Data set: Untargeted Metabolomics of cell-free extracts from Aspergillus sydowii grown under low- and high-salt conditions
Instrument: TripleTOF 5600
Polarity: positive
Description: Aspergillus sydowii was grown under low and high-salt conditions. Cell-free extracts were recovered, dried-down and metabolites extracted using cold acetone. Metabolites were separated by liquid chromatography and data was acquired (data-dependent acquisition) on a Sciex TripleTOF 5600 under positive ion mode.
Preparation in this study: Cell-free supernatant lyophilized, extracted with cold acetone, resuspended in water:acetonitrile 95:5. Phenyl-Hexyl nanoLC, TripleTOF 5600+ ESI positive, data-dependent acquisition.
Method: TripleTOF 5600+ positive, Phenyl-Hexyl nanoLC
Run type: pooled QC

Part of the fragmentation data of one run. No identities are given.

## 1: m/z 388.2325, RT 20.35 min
m/z	105.0676	185.0714	192.1032	255.1621	266.9976	267.0108	332.1479	347.0421	353.2553	355.0723	360.1781	371.0844	371.1034	371.1242
Intensity	79	35	47	245	157	103	47	48	32	999	32	74	49	107

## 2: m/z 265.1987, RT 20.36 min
m/z	91.0543	119.0853	135.0631	149.0776	217.1397	219.1552	245.1723	247.1878	265.1967
Intensity	32	21	22	31	999	740	244	176	185

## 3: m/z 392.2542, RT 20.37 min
m/z	57.0756	207.1147	224.1444	290.1912	308.1967	333.1731	351.1712	351.1903	374.2448	374.2713	392.2509
Intensity	20	73	39	39	988	34	35	130	602	92	999

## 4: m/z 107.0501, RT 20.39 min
m/z	61.0307	89.0607	107.0497
Intensity	999	115	216

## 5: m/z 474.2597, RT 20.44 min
m/z	60.0584	60.9007	105.0718	216.1152	429.1960	429.2214	438.2875	439.3101	456.1646
Intensity	999	25	190	47	150	134	34	101	34

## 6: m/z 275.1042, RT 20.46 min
m/z	95.0867	109.1000	183.1719	188.0162	188.9814	188.9990	229.0237	229.1141	234.0330	234.0560	257.0402	257.1197	257.2108	275.1011
Intensity	41	39	85	60	71	49	44	41	40	38	54	97	352	999

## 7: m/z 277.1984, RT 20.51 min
m/z	59.0359	75.0286	91.0527	93.0382	117.0732	149.0736	188.9955	217.1389	219.1567	221.1173	241.1944	259.2076	277.1973
Intensity	22	55	38	39	223	28	36	999	453	43	36	46	230

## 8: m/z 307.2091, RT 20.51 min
m/z	91.0551	117.0392	119.0811	135.0636	217.1405	219.1544	231.1762	237.1694	245.1725	247.1861	265.1955	271.1956	289.2044	307.2061
Intensity	48	28	28	28	999	920	24	61	134	231	383	23	93	817

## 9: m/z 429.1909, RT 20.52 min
m/z	105.0706	119.0848	133.0999	159.1127	207.0388	245.0838	279.1220	324.1407	341.0168	341.0414	373.1597	411.1983	411.2721	429.1896
Intensity	999	90	566	64	73	79	84	68	644	93	73	128	77	385

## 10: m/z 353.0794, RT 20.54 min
m/z	202.1014	239.1303	277.1815	291.1874	293.1825	294.0637	295.1886	297.1642	302.2036	307.1559	317.2668	335.2180	336.2850	353.0760
Intensity	312	226	305	271	219	251	262	999	265	224	228	413	324	516

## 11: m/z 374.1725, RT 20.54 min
m/z	60.0577	73.0482	254.1016	267.9988	268.9945	269.9946	271.9781	284.0425	284.0948	288.0009	328.1439	357.0523	358.0674	358.0967
Intensity	160	44	37	130	217	280	25	27	20	34	31	25	999	69

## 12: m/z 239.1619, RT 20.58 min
m/z	91.0531	123.0073	133.0629	151.0377	161.0570	165.0150	193.0301	193.0443	219.1428	221.0956	221.1141	221.1533	221.1684	239.1613
Intensity	18	39	21	32	114	16	11	61	117	87	12	140	48	999

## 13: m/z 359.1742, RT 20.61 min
m/z	149.0617	229.2188	239.1301	257.1474	271.1927	271.2654	296.2529	299.2028	301.1417	313.1638	313.1915	323.0186	341.0207	341.2336
Intensity	171	294	798	157	84	999	98	88	236	309	83	853	92	191

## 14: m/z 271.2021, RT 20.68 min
m/z	89.0622	135.1184	183.0405	229.2135	235.1655	235.1990	253.1604	253.1966	253.2108	271.2041
Intensity	28	330	121	294	183	367	190	285	143	999

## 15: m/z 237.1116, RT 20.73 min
m/z	57.0733	91.0543	125.0606	149.0766	209.1180	217.1405	219.1562	237.1134
Intensity	20	27	24	20	20	822	999	57

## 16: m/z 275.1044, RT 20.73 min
m/z	57.0737	145.9548	158.9712	160.9898	183.1749	187.9849	188.0120	188.9833	217.1477	229.0180	234.0192	257.1394	257.2121	275.1081
Intensity	58	44	89	62	201	43	99	193	57	55	104	78	544	999

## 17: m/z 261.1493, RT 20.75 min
m/z	91.0550	105.0335	150.0806	173.0114	173.0982	215.1434	217.1417	218.1434	219.1546	220.1606	238.1675
Intensity	26	47	25	43	29	54	180	999	97	731	27

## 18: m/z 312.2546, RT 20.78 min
m/z	224.0683	249.1840	266.2416	267.1667	271.2585	276.2032	277.2129	294.2134	294.2381	295.1597	295.1779	295.1900	295.2179	312.2582
Intensity	106	251	115	260	291	147	118	999	91	121	91	61	121	94

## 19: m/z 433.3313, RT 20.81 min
m/z	119.0842	161.1385	255.2093	259.0941	273.2215	285.2585	345.2439	357.2780	357.2974	387.2527	397.3015	415.3188	415.3506	433.3274
Intensity	32	23	399	29	849	50	25	132	34	61	22	931	112	999

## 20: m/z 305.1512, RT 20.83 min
m/z	129.0679	155.0465	189.1216	217.0560	217.0648	217.1339	217.8567	219.1612	245.2242	259.2052	287.1036	287.2016	287.2487	305.1506
Intensity	185	162	323	646	96	271	96	145	158	797	221	999	221	965

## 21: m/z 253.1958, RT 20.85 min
m/z	105.0357	129.0706	131.0881	157.0648	161.0592	171.1164	173.1350	175.0747	197.1252	207.1166	211.1513	225.1580	235.1135	253.1938
Intensity	33	20	35	16	241	34	14	67	82	43	28	19	156	999

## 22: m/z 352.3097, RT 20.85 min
m/z	57.0740	85.1027	89.0634	133.0900	195.1180	202.8718	263.0594	264.0647	292.0953	292.1078	311.2021	335.2451	335.2706	335.2866
Intensity	50	31	222	361	250	47	161	81	255	57	146	30	522	999

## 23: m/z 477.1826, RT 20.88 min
m/z	239.0451	260.9848	289.0196	337.0236	393.0860	420.7409	421.1156	441.7986	441.8106	449.1483	449.1684	477.1787
Intensity	21	22	23	325	999	24	367	31	48	49	25	457

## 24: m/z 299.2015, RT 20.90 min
m/z	130.9385	161.0561	187.0003	211.1675	225.1645	253.1963	267.0245	271.1834	271.2071	281.0510	281.0641	281.2566	283.0453	299.1982
Intensity	49	80	66	50	99	235	170	113	66	126	79	48	999	963

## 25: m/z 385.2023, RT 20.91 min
m/z	119.0851	135.0799	147.0677	207.0310	221.0884	251.1205	281.0507	281.0731	295.1124	311.1485	339.1816	339.2001	367.1784	376.0763
Intensity	999	38	79	116	44	46	206	64	75	65	164	74	74	91

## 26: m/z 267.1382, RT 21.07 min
m/z	133.0649	147.0794	207.1179	217.1338	218.1420	219.1402	220.1574	221.1560	225.1108	239.1585	247.1730	249.1258	249.1840	267.1381
Intensity	56	231	110	64	85	976	70	999	52	52	287	129	257	248

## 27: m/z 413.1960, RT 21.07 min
m/z	119.0841	119.1150	133.0621	135.0780	135.0893	157.1045	257.0540	279.1188	307.1560	355.1771	395.1561	395.2038	395.2767	413.1925
Intensity	999	40	325	80	32	23	29	253	32	87	37	37	73	28

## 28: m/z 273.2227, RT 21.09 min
m/z	129.0530	143.0836	147.1215	173.1298	185.1287	190.9801	199.1474	215.1808	227.1761	237.1727	254.8667	255.1718	255.2103	273.2186
Intensity	55	65	58	106	58	75	84	80	69	90	89	132	337	999

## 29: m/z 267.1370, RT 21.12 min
m/z	91.0544	133.0623	147.0806	207.1166	217.1367	218.1443	219.1409	220.1610	221.1560	225.1129	247.1726	249.1308	249.1879	267.1379
Intensity	40	38	235	76	32	75	999	56	863	46	318	90	250	216

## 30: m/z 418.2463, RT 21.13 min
m/z	113.0602	119.0870	120.0917	135.0784	141.0903	185.0742	185.0886	213.1150	271.1560	288.0538	356.0784	372.2402	400.3152	401.2075
Intensity	479	43	38	32	999	91	110	66	23	35	52	121	42	162

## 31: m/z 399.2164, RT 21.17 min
m/z	91.0567	119.0869	129.0517	133.0668	135.0805	255.2019	291.1114	311.1874	341.2041	353.1091	381.1947	381.2677	399.2221
Intensity	25	999	69	20	101	111	60	62	64	66	68	51	226

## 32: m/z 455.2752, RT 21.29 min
m/z	123.1216	168.1344	217.1375	239.1489	455.2765
Intensity	54	440	999	225	723

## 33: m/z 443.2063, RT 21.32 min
m/z	91.0526	119.0855	135.0749	147.1148	425.2703	425.2878	443.2051
Intensity	22	999	27	28	24	24	134

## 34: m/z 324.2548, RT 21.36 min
m/z	194.0688	234.0678	235.1684	236.1660	236.1803	260.0810	268.1165	278.0913	289.1772	289.2137	289.2305	307.1785	307.2202	324.2537
Intensity	232	204	332	333	128	242	164	999	255	170	198	219	219	435

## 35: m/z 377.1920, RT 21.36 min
m/z	124.1143	163.0707	184.1340	216.0605	256.1584	277.0724	279.0451	286.1618	292.0919	292.1068	316.1759	319.2224	321.0953	377.1922
Intensity	212	180	980	176	188	78	86	105	95	62	999	80	374	954

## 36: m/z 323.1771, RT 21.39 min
m/z	123.0459	193.0634	221.1627	233.0634	235.1696	251.1299	267.1117	267.1426	267.1602	274.1548	277.0871	305.1547	305.2496	323.1768
Intensity	19	70	19	19	376	29	57	28	19	22	292	81	23	999

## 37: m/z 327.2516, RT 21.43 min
m/z	98.9906	174.9944	235.1645	239.1616	327.2517
Intensity	44	77	45	45	999

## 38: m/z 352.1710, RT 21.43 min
m/z	56.0551	123.1194	124.1131	136.0518	137.0560	138.0497	164.0653	220.1289	256.1527	352.1709
Intensity	11	21	79	25	15	540	38	30	153	999

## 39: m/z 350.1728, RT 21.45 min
m/z	123.1174	124.1120	136.0521	162.0665	218.1293	256.1540	286.1721	350.1726
Intensity	23	88	681	27	42	130	26	999

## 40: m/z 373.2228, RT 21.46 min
m/z	73.0483	203.0925	266.9983	267.9972	268.9975	283.0465	285.1678	311.1381	355.0754	357.0653
Intensity	53	81	70	60	358	30	241	27	25	999

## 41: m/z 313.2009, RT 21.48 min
m/z	149.0425	187.1003	189.1650	203.0891	207.0226	207.1716	231.1212	235.1786	241.2019	277.2108	277.2278	295.2139	295.2257	313.1998
Intensity	139	15	13	14	14	31	288	16	13	19	15	11	51	999

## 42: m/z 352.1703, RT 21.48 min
m/z	123.1167	124.1107	136.0522	138.0495	164.0639	256.1557	258.1668	352.1740
Intensity	26	86	41	621	31	105	28	999

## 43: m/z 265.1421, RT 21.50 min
m/z	91.0555	149.0229	149.0786	217.1414	219.1571	237.1666	245.1714	247.1881
Intensity	31	93	21	999	812	27	273	137

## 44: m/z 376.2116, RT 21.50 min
m/z	73.0482	99.0471	166.1092	237.1179	238.1145	271.9793	323.0108	323.0394	360.0540	360.0735	376.2085
Intensity	32	111	191	57	171	122	999	466	633	351	215

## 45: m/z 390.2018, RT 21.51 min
m/z	60.0584	207.0430	223.0631	224.0549	224.0746	270.9658	282.0527	302.1474	302.1588	349.1412	355.2880	357.0643	357.0805	390.2049
Intensity	999	99	167	77	129	57	376	150	90	129	32	602	244	68

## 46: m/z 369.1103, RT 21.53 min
m/z	105.0717	136.9931	147.0699	173.1044	270.2482	281.0520	296.0546	309.7776	311.1237	313.1776	323.0034	323.0224	323.1251	333.2409
Intensity	743	186	241	157	131	999	137	140	210	422	214	286	214	218

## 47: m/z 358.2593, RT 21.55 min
m/z	159.0659	168.1737	182.1911	184.2048	196.2020	200.2027	302.0329	317.1271	358.2576
Intensity	17	352	210	13	9	133	11	11	999

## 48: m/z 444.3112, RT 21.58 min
m/z	57.0740	83.0863	89.0605	101.0976	133.0861	165.0820	165.0941	199.0711	209.1158	299.1615	315.1825	399.2510	427.2996
Intensity	23	26	29	27	51	46	63	414	29	861	487	999	302

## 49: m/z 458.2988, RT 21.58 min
m/z	60.0586	119.0804	120.0855	399.2470	458.2982
Intensity	999	26	130	95	508

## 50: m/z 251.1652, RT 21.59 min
m/z	120.0578	121.0262	139.0406	149.0232	152.0493	162.1036	163.0771	177.0684	177.0905	178.0984	217.1442	219.1590	233.1269	251.1677
Intensity	450	51	196	73	160	85	170	62	49	363	143	99	92	999

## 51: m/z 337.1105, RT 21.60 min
m/z	151.0934	162.9468	180.9541	237.0184	254.8674	255.1049	281.0450	281.1738	296.1322	299.0598	300.8807	320.2909	322.0989	337.1094
Intensity	22	147	26	47	29	92	246	30	78	21	47	100	43	999

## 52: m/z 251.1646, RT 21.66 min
m/z	105.0384	120.0554	121.0269	139.0387	149.0294	152.0452	161.1022	162.1031	163.0773	178.0980	219.1576	233.1394	233.1532	251.1622
Intensity	63	504	68	178	59	114	52	113	236	446	71	68	47	999

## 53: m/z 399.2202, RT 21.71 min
m/z	57.0726	83.0879	101.0959	119.0860	125.0055	131.0757	143.0130	199.0732	225.0904	265.1454	299.1626	341.2092	353.1219
Intensity	50	35	157	624	30	29	55	999	31	33	962	172	32

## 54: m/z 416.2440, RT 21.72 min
m/z	57.0389	119.0873	131.0719	133.0631	135.0786	202.1028	265.1441	312.1372	312.1497	326.1288	375.1418	375.2210	399.2161	399.2461
Intensity	37	999	185	79	390	56	610	52	35	71	95	38	697	235

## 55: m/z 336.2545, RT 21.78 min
m/z	151.0968	193.1266	221.1246	245.2296	255.2065	263.1553	273.2179	301.2163	319.2268	319.2764	319.2931	321.0952
Intensity	50	39	22	23	107	26	334	303	999	32	26	30

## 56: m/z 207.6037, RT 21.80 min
m/z	57.0719	57.0778	59.0553	109.1026	133.1001	135.1203	147.1144	158.0685	161.1299	167.0794	175.1046	187.0893	189.1632	196.0921
Intensity	106	81	51	28	46	31	98	177	68	87	35	999	323	225

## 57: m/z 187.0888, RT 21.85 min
m/z	98.9754	99.0783	101.9666	116.9521	128.9521	130.9436	140.9554	140.9899	141.9581	141.9848	142.9899	145.9547	155.1052	187.0900
Intensity	414	92	115	320	494	99	98	100	884	103	94	999	175	311

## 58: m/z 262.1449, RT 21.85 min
m/z	91.0573	151.0679	172.1080	203.1017	204.0166	218.1423	219.1411	220.1536	220.1749	221.1565	262.1436
Intensity	12	6	6	5	7	23	161	17	5	108	999

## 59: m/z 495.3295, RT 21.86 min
m/z	91.0544	157.1014	215.1278	217.1402	219.1570	259.1673	279.1476	291.1973	335.2121	441.7946	441.8291	453.3181	453.3452	495.3320
Intensity	32	25	24	999	693	35	30	24	59	199	53	53	38	36

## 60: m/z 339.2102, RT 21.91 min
m/z	227.0826	253.1395	281.1721	283.1453	283.1755	339.2083
Intensity	201	23	32	999	25	406
